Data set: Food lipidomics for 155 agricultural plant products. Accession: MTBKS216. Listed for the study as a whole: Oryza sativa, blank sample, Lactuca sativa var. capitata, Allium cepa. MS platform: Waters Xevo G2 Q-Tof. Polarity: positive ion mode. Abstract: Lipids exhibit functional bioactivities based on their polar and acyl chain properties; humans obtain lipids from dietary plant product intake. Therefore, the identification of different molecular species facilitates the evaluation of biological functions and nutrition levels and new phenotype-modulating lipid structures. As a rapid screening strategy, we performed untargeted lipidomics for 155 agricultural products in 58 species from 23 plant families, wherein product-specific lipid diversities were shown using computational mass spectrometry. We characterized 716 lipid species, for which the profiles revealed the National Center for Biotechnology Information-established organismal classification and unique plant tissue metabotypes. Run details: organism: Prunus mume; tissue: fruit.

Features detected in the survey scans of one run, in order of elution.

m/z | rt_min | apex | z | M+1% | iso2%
1264.7560 | 4.71 | 6.0e2 | - | - | -
734.5795 | 4.71 | 4.2e2 | - | - | -
1275.7599 | 4.73 | 9.4e2 | - | - | -
149.0164 | 4.73 | 6.1e2 | - | - | -
1275.7830 | 4.75 | 7.4e2 | 1 | 96 | -
1263.7829 | 4.77 | 8.2e2 | - | - | -
689.4745 | 4.80 | 1.1e3 | - | - | -
569.4347 | 4.80 | 6.4e2 | - | - | -
638.5531 | 4.80 | 3.9e2 | - | - | -
815.6394 | 4.80 | 3.4e2 | - | - | -
550.4134 | 4.84 | 8.7e2 | - | - | -
568.4231 | 4.84 | 8.2e2 | - | - | -
699.3861 | 4.84 | 8.0e2 | - | - | -
1278.7962 | 4.84 | 4.4e2 | - | - | -
675.5710 | 4.87 | 6.9e2 | - | - | -
828.5919 | 4.87 | 5.7e2 | - | - | -
167.0321 | 4.87 | 4.5e2 | - | - | -
704.5749 | 4.87 | 4.3e2 | - | - | -
215.0183 | 4.90 | 7.7e2 | - | - | -
714.5141 | 4.92 | 8.9e2 | - | - | -
844.7004 | 4.92 | 7.8e2 | - | - | -
523.4702 | 4.92 | 5.1e2 | - | - | -
836.5772 | 4.92 | 5.1e2 | - | - | -
1277.7266 | 4.92 | 4.6e2 | - | - | -
717.5175 | 4.92 | 4.4e2 | - | - | -
846.6795 | 4.92 | 3.9e2 | - | - | -
781.5450 | 4.95 | 7.5e2 | - | - | -
455.3476 | 4.95 | 5.7e2 | - | - | -
483.4365 | 4.95 | 3.3e2 | - | - | -
845.6114 | 4.97 | 1.4e3 | 1 | 22 | -
816.5975 | 4.97 | 9.2e2 | - | - | -
822.6779 | 4.97 | 5.7e2 | - | - | -
895.6411 | 4.97 | 4.0e2 | - | - | -
820.6254 | 4.99 | 1.2e3 | - | - | -
713.5003 | 4.99 | 6.1e2 | - | - | -
534.4638 | 4.99 | 5.1e2 | - | - | -
821.6276 | 4.99 | 1.1e3 | - | - | -
149.0226 | 4.99 | 8.6e2 | - | - | -
301.2135 | 4.99 | 5.5e2 | - | - | -
906.5369 | 4.99 | 4.1e2 | 1 | 56 | -
870.6480 | 4.99 | 4.0e2 | - | - | -
849.7121 | 4.99 | 4.0e2 | - | - | -
691.5137 | 5.00 | 6.7e2 | - | - | -
215.0154 | 5.00 | 5.9e2 | - | - | -
761.5745 | 5.00 | 5.7e2 | - | - | -
573.5011 | 5.00 | 4.9e2 | - | - | -
628.5491 | 5.00 | 4.8e2 | - | - | -
197.1550 | 5.00 | 4.2e2 | - | - | -
622.5398 | 5.00 | 1.2e3 | 1 | 54 | -
718.5347 | 5.00 | 5.3e2 | - | - | -
897.6650 | 5.00 | 4.4e2 | - | - | -
693.4450 | 5.00 | 4.3e2 | - | - | -
770.5658 | 5.00 | 4.1e2 | - | - | -
551.4248 | 5.00 | 4.0e2 | - | - | -
700.5713 | 5.00 | 3.3e2 | - | - | -
170.1290 | 5.01 | 1.2e3 | - | - | -
149.9307 | 5.01 | 9.9e2 | - | - | -
782.5926 | 5.01 | 5.3e2 | - | - | -
139.1241 | 5.01 | 5.1e2 | - | - | -
151.1251 | 5.01 | 4.7e2 | - | - | -
111.0914 | 5.01 | 4.6e2 | - | - | -
673.4831 | 5.01 | 3.7e2 | - | - | -
427.3738 | 5.01 | 3.6e2 | - | - | -
535.4640 | 5.01 | 3.6e2 | - | - | -
821.6625 | 5.01 | 3.5e2 | - | - | -
169.1327 | 5.01 | 7.4e2 | - | - | -
1261.7383 | 5.01 | 5.8e2 | - | - | -
1277.8064 | 5.01 | 4.4e2 | - | - | -
128.1058 | 5.01 | 4.1e2 | - | - | -
391.2804 | 5.02 | 1.4e3 | - | - | -
598.5413 | 5.02 | 1.2e3 | - | - | -
627.5755 | 5.02 | 1.0e3 | - | - | -
781.5617 | 5.02 | 9.5e2 | - | - | -
1289.7882 | 5.02 | 9.2e2 | 1 | 115 | -
896.6549 | 5.02 | 7.4e2 | - | - | -
1264.7731 | 5.02 | 5.7e2 | - | - | -
590.4759 | 5.02 | 4.7e2 | - | - | -
167.0280 | 5.02 | 3.5e2 | - | - | -
689.4939 | 5.03 | 1.4e3 | - | - | -
589.4814 | 5.03 | 1.3e3 | - | - | -
188.9586 | 5.03 | 1.1e3 | - | - | -
691.5031 | 5.03 | 8.0e2 | 1 | 53 | -
1263.7476 | 5.03 | 6.4e2 | - | - | -
710.5061 | 5.03 | 5.6e2 | - | - | -
648.5179 | 5.03 | 5.0e2 | - | - | -
574.4859 | 5.03 | 4.5e2 | - | - | -
810.5779 | 5.05 | 8.9e2 | - | - | -
750.5153 | 5.05 | 8.3e2 | - | - | -
666.6003 | 5.05 | 3.7e2 | - | - | -
631.4707 | 5.08 | 1.4e3 | - | - | -
551.4163 | 5.08 | 9.2e2 | - | - | -
149.9274 | 5.08 | 8.9e2 | - | - | -
654.5845 | 5.08 | 8.9e2 | - | - | -
681.5864 | 5.08 | 8.7e2 | - | - | -
699.4063 | 5.08 | 8.7e2 | - | - | -
263.2302 | 5.08 | 6.7e2 | - | - | -
701.4006 | 5.08 | 6.5e2 | - | - | -
507.4328 | 5.08 | 6.1e2 | - | - | -
736.5327 | 5.08 | 5.4e2 | - | - | -
1261.7555 | 5.08 | 5.3e2 | - | - | -
338.3419 | 5.08 | 3.3e2 | - | - | -
631.4632 | 5.10 | 1.3e3 | - | - | -
263.2406 | 5.10 | 7.3e2 | - | - | -
726.6157 | 5.10 | 5.8e2 | - | - | -
714.4854 | 5.10 | 5.0e2 | - | - | -
353.3796 | 5.11 | 5.6e2 | - | - | -
844.5886 | 5.12 | 6.6e2 | - | - | -
816.6263 | 5.12 | 5.4e2 | - | - | -
553.4347 | 5.12 | 4.2e2 | - | - | -
828.6472 | 5.12 | 3.8e2 | - | - | -
1291.7877 | 5.14 | 6.8e2 | - | - | -
836.6509 | 5.16 | 5.3e2 | - | - | -
671.4681 | 5.16 | 4.6e2 | 1 | 48 | -
858.7095 | 5.16 | 3.6e2 | - | - | -
215.0187 | 5.18 | 8.9e2 | - | - | -
826.6329 | 5.19 | 1.3e3 | - | - | -
190.9584 | 5.19 | 1.2e3 | - | - | -
690.4941 | 5.19 | 1.1e3 | - | - | -
712.6607 | 5.19 | 5.3e2 | - | - | -
827.6193 | 5.19 | 4.1e2 | - | - | -
624.5940 | 5.20 | 9.9e2 | - | - | -
571.4452 | 5.20 | 6.8e2 | - | - | -
573.4820 | 5.20 | 5.3e2 | - | - | -
762.6005 | 5.20 | 4.0e2 | - | - | -
128.1075 | 5.20 | 3.8e2 | - | - | -
849.6899 | 5.20 | 3.8e2 | - | - | -
848.6595 | 5.20 | 9.5e2 | - | - | -
991.7514 | 5.20 | 6.9e2 | 1 | 83 | -
676.5926 | 5.20 | 5.3e2 | - | - | -
689.5070 | 5.20 | 5.3e2 | - | - | -
779.5444 | 5.21 | 9.7e2 | - | - | -
847.6576 | 5.21 | 9.6e2 | - | - | -
834.6452 | 5.21 | 8.2e2 | - | - | -
835.6413 | 5.21 | 7.8e2 | - | - | -
1067.7686 | 5.21 | 7.1e2 | - | - | -
821.6521 | 5.21 | 5.0e2 | - | - | -
169.1378 | 5.21 | 4.8e2 | - | - | -
781.5789 | 5.21 | 4.6e2 | - | - | -
712.5010 | 5.21 | 4.2e2 | - | - | -
711.4677 | 5.21 | 3.8e2 | - | - | -
215.0136 | 5.22 | 7.3e2 | - | - | -
650.5397 | 5.22 | 6.0e2 | - | - | -
1275.7756 | 5.22 | 5.8e2 | - | - | -
832.6806 | 5.22 | 4.5e2 | - | - | -
642.5067 | 5.23 | 8.7e2 | - | - | -
641.5104 | 5.23 | 8.1e2 | - | - | -
188.9609 | 5.23 | 7.9e2 | - | - | -
828.6747 | 5.23 | 6.3e2 | - | - | -
892.5360 | 5.23 | 6.2e2 | - | - | -
171.1531 | 5.23 | 5.7e2 | - | - | -
1291.7977 | 5.23 | 4.5e2 | - | - | -
829.7031 | 5.23 | 3.7e2 | - | - | -
338.3421 | 5.24 | 9.4e2 | - | - | -
1000.7279 | 5.24 | 8.6e2 | 1 | 50 | -
975.7144 | 5.24 | 7.8e2 | - | - | -
207.1593 | 5.24 | 3.7e2 | - | - | -
692.5919 | 5.24 | 3.4e2 | - | - | -
664.5827 | 5.25 | 1.2e3 | 1 | 42 | -
813.6082 | 5.25 | 7.9e2 | - | - | -
691.5128 | 5.25 | 5.2e2 | - | - | -
895.5213 | 5.25 | 4.7e2 | - | - | -
781.5347 | 5.25 | 4.1e2 | - | - | -
151.1222 | 5.25 | 3.7e2 | - | - | -
170.1288 | 5.27 | 1.2e3 | - | - | -
872.6788 | 5.27 | 1.0e3 | - | - | -
848.6749 | 5.27 | 8.0e2 | - | - | -
679.6155 | 5.27 | 7.6e2 | 1 | 55 | -
125.1080 | 5.27 | 4.9e2 | - | - | -
716.5094 | 5.28 | 1.2e3 | - | - | -
498.4928 | 5.28 | 5.4e2 | - | - | -
183.1502 | 5.28 | 4.1e2 | - | - | -
603.5259 | 5.28 | 4.1e2 | - | - | -
1291.8236 | 5.28 | 3.9e2 | - | - | -
663.5717 | 5.28 | 3.4e2 | - | - | -
315.2808 | 5.30 | 9.8e2 | - | - | -
301.2234 | 5.30 | 5.1e2 | - | - | -
657.5797 | 5.33 | 8.5e2 | - | - | -
857.6433 | 5.33 | 3.7e2 | - | - | -
1156.0393 | 5.36 | 1.2e3 | - | - | -
642.5821 | 5.36 | 6.3e2 | - | - | -
673.4674 | 5.36 | 4.0e2 | - | - | -
111.0939 | 5.36 | 4.0e2 | - | - | -
839.6710 | 5.36 | 3.5e2 | - | - | -
1162.0078 | 5.38 | 1.3e3 | - | - | -
684.1971 | 5.38 | 1.1e3 | - | - | -
554.5247 | 5.38 | 1.0e3 | - | - | -
714.5064 | 5.38 | 7.5e2 | - | - | -
1157.0578 | 5.38 | 6.8e2 | - | - | -
716.5282 | 5.38 | 6.5e2 | - | - | -
427.3761 | 5.38 | 6.1e2 | - | - | -
392.2891 | 5.38 | 5.8e2 | - | - | -
830.6738 | 5.38 | 3.5e2 | - | - | -
759.5625 | 5.39 | 9.6e2 | - | - | -
842.6481 | 5.39 | 9.6e2 | - | - | -
147.9362 | 5.39 | 7.8e2 | - | - | -
702.6230 | 5.39 | 5.3e2 | - | - | -
646.5743 | 5.39 | 5.1e2 | - | - | -
167.0333 | 5.39 | 4.2e2 | - | - | -
695.4524 | 5.39 | 3.3e2 | - | - | -
783.5787 | 5.41 | 1.2e3 | - | - | -
